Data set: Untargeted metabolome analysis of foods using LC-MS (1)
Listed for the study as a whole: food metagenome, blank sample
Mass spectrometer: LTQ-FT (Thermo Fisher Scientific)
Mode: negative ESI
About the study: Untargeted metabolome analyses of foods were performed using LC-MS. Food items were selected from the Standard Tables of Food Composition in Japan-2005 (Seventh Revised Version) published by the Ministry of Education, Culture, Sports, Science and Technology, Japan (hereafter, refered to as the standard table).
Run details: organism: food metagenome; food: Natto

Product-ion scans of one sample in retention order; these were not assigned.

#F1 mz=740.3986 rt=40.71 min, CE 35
DOMINANT, 70-100% | 530.3489, 531.3388, 277.1684
MAJOR, 30-70% | 723.4284, 486.3564, 722.4759
MINOR, 10-30% | 487.3297, 278.2072, 635.4429, 634.4495, 433.4224
TRACE, 0-10% | 233.1800, 697.4085, 376.2933, 696.4449, 434.4225, 332.3126, 628.3793, 512.2677, 679.4370, 333.2894, 377.3453, 363.3563, 724.5084, 290.2195, 252.1884, 627.4716, 389.2781

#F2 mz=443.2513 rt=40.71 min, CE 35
DOMINANT, 70-100% | 241.1621
MINOR, 10-30% | 425.3556, 223.1538, 399.4390
TRACE, 0-10% | 197.1802, 127.9550, 201.2216, 398.3417, 424.2328, 408.3474, 312.1563

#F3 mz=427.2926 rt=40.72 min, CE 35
DOMINANT, 70-100% | 208.1609, 129.0363
MAJOR, 30-70% | 383.4477, 338.2071, 296.2470
MINOR, 10-30% | 223.1521, 201.1906, 294.3303, 397.4016, 242.2831, 164.1184, 314.2260, 195.1253
TRACE, 0-10% | 240.2667, 365.3966, 409.1764, 140.0252, 194.0864, 243.2521, 210.1021, 311.1317, 410.3418, 157.0800, 209.1525, 382.3386, 310.2166

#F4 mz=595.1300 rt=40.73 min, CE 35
DOMINANT, 70-100% | 576.3293
MINOR, 10-30% | 371.1286, 577.3763
TRACE, 0-10% | 397.0869, 389.0355

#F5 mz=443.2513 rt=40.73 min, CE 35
DOMINANT, 70-100% | 241.1800
MINOR, 10-30% | 425.3123, 223.1753, 399.3607
TRACE, 0-10% | 197.1009, 127.9714, 408.3607, 398.3615, 201.0483, 312.0787

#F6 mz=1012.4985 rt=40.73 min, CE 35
DOMINANT, 70-100% | 994.4667, 625.4388
MAJOR, 30-70% | 607.5183
MINOR, 10-30% | 995.5081, 705.4518, 968.5005, 898.5834
TRACE, 0-10% | 496.4160, 950.4089, 978.5078, 977.4272, 951.4294, 608.4648, 976.5278, 960.3572, 880.4703, 723.4937, 494.4691

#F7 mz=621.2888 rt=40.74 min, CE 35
DOMINANT, 70-100% | 603.3539
MAJOR, 30-70% | 585.3720, 604.3583
MINOR, 10-30% | 591.3679, 573.3913, 421.1919, 586.4235
TRACE, 0-10% | 592.4293, 574.4510, 472.3125, 555.3991, 516.3726, 403.2512, 559.3773, 422.4073, 556.4062

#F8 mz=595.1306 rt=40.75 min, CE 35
DOMINANT, 70-100% | 576.2762
MAJOR, 30-70% | 371.0583
MINOR, 10-30% | 577.2875
TRACE, 0-10% | 397.1017, 389.0875, 197.0834, 327.2033, 550.3892, 353.1039, 551.4086

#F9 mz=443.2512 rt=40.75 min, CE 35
DOMINANT, 70-100% | 241.1256
MINOR, 10-30% | 425.2259, 223.0841
TRACE, 0-10% | 399.3257, 197.1627, 127.9408, 408.3870, 312.2396

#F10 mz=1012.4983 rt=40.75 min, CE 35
DOMINANT, 70-100% | 994.5140, 625.4332
MAJOR, 30-70% | 607.4144, 995.5002
MINOR, 10-30% | 968.4967, 705.3720, 496.4979, 950.5066
TRACE, 0-10% | 898.6221, 993.8839, 608.5240, 978.3997, 951.5145, 977.4290, 880.4642, 933.3622, 976.3933, 723.6816, 881.5195

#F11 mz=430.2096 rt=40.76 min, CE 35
DOMINANT, 70-100% | 203.0698
MAJOR, 30-70% | 399.3321, 411.2896, 386.3438
MINOR, 10-30% | 301.1765, 274.2072, 241.0810, 385.3651
TRACE, 0-10% | 152.0268, 400.3828, 159.1180, 412.3493, 269.1948, 223.1324, 268.1310, 329.2177, 239.0697, 394.4052, 226.1196

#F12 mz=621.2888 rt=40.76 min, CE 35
DOMINANT, 70-100% | 603.3682
MAJOR, 30-70% | 604.3672, 585.3276
MINOR, 10-30% | 591.3542, 573.3782, 586.4256, 421.2934
TRACE, 0-10% | 592.3962, 574.4266, 472.3395, 555.4188, 403.2996, 516.3801, 422.3845, 559.3920, 391.4026
